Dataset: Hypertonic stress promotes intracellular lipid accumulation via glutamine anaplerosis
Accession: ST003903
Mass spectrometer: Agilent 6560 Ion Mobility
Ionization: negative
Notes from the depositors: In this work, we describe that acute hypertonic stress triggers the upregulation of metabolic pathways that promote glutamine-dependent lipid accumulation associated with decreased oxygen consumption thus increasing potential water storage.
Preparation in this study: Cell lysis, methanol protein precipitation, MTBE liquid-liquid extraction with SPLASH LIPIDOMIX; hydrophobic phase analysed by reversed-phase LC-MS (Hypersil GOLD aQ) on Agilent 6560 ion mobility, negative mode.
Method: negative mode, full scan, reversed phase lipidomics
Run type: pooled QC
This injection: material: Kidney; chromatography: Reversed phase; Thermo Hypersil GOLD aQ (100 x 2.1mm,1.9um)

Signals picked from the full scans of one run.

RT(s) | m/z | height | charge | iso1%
776 | 1620.126 | 8.0e3 | - | -
777 | 1569.163 | 1.5e4 | - | -
777 | 1575.135 | 7.7e3 | - | -
778 | 1542.125 | 2.2e4 | - | -
778 | 1491.095 | 1.8e4 | - | -
778 | 929.537 | 1.8e4 | 1 | 52
778 | 1624.167 | 9.7e3 | 1 | 70
778 | 858.543 | 9.1e3 | - | -
778 | 1563.122 | 8.7e3 | - | -
778 | 1457.088 | 7.9e3 | - | -
779 | 1629.130 | 1.9e4 | 1 | 91
779 | 1584.155 | 1.8e4 | 1 | 92
779 | 1558.144 | 1.7e4 | 1 | 94
779 | 1424.051 | 1.3e4 | - | -
779 | 819.567 | 1.2e4 | - | -
779 | 1497.106 | 1.0e4 | - | -
779 | 1568.170 | 9.5e3 | - | -
779 | 1512.077 | 9.1e3 | - | -
780 | 1466.092 | 2.5e4 | - | -
780 | 661.614 | 2.2e4 | 1 | 44
780 | 1570.152 | 2.2e4 | 1 | 85
780 | 1632.191 | 2.0e4 | 1 | 96
780 | 1450.063 | 1.3e4 | - | -
780 | 1451.092 | 1.2e4 | - | -
780 | 819.538 | 1.1e4 | - | -
781 | 1440.077 | 2.1e4 | 1 | 90
781 | 1596.155 | 1.7e4 | 1 | 90
782 | 1505.134 | 2.0e4 | - | -
782 | 1648.178 | 8.8e3 | 1 | 96
782 | 612.522 | 8.3e3 | - | -
783 | 1467.097 | 2.5e4 | 1 | 113
783 | 1288.055 | 1.4e4 | 1 | 87
783 | 1489.148 | 1.3e4 | 1 | 88
783 | 1262.041 | 1.2e4 | 1 | 82
783 | 687.498 | 1.0e4 | - | -
783 | 226.996 | 8.8e3 | - | -
784 | 1515.164 | 1.9e4 | 1 | 91
784 | 1622.168 | 1.3e4 | 1 | 101
784 | 1452.097 | 1.2e4 | 1 | 89
784 | 594.512 | 1.0e4 | - | -
784 | 144.992 | 9.3e3 | - | -
784 | 259.001 | 7.8e3 | - | -
785 | 1416.079 | 1.5e4 | 1 | 90
785 | 883.596 | 1.3e4 | - | -
785 | 1300.075 | 1.1e4 | 1 | 91
786 | 1546.139 | 2.6e4 | 1 | 86
786 | 1454.113 | 2.3e4 | 1 | 86
786 | 1681.158 | 2.1e4 | 1 | 103
786 | 850.594 | 1.4e4 | 1 | 61
786 | 1390.065 | 1.4e4 | 1 | 84
787 | 1655.137 | 2.2e4 | 1 | 98
787 | 1603.116 | 1.9e4 | 1 | 91
787 | 1458.089 | 1.7e4 | 1 | 79
787 | 1562.086 | 9.8e3 | 1 | 112
788 | 1587.100 | 1.3e4 | 1 | 93
788 | 1659.145 | 8.3e3 | - | -
788 | 1649.090 | 8.0e3 | 1 | 101
788 | 1675.116 | 7.8e3 | 1 | 87
789 | 1631.142 | 2.4e4 | - | -
789 | 1697.156 | 1.6e4 | 1 | 94
790 | 824.562 | 1.8e4 | - | -
790 | 1637.101 | 1.6e4 | 1 | 98
790 | 649.613 | 1.5e4 | 1 | 50
790 | 693.637 | 1.4e4 | - | -
790 | 655.037 | 8.1e3 | - | -
791 | 605.588 | 1.8e4 | 1 | 47
791 | 679.623 | 1.8e4 | 1 | 52
791 | 753.045 | 8.1e3 | - | -
791 | 351.007 | 8.0e3 | - | -
792 | 835.591 | 2.3e4 | - | -
792 | 914.643 | 1.5e4 | 1 | 53
792 | 777.690 | 8.8e3 | - | -
792 | 705.640 | 7.9e3 | - | -
792 | 579.027 | 7.8e3 | - | -
793 | 593.409 | 1.4e4 | 1 | 46
793 | 1419.096 | 8.4e3 | - | -
793 | 793.689 | 8.0e3 | - | -
793 | 787.047 | 7.9e3 | - | -
794 | 906.620 | 2.6e4 | 1 | 55
794 | 858.591 | 1.9e4 | 1 | 68
794 | 755.543 | 1.4e4 | - | -
794 | 799.554 | 1.1e4 | - | -
794 | 1516.084 | 8.6e3 | 1 | 100
795 | 922.579 | 2.1e4 | 1 | 56
795 | 1462.877 | 1.8e4 | 1 | 69
795 | 1602.152 | 1.7e4 | 1 | 92
795 | 1533.158 | 1.1e4 | - | -
795 | 852.605 | 9.9e3 | - | -
795 | 1664.176 | 7.7e3 | - | -
796 | 640.625 | 2.3e4 | 1 | 44
797 | 1641.182 | 2.3e4 | - | -
797 | 1588.151 | 1.4e4 | 1 | 101
797 | 1647.145 | 1.4e4 | 1 | 97
797 | 1595.113 | 8.2e3 | - | -
798 | 886.607 | 2.4e4 | - | -
798 | 795.558 | 1.5e4 | - | -
798 | 860.593 | 1.5e4 | - | -
798 | 796.550 | 1.5e4 | - | -
798 | 846.550 | 1.3e4 | - | -
798 | 1514.127 | 9.3e3 | - | -
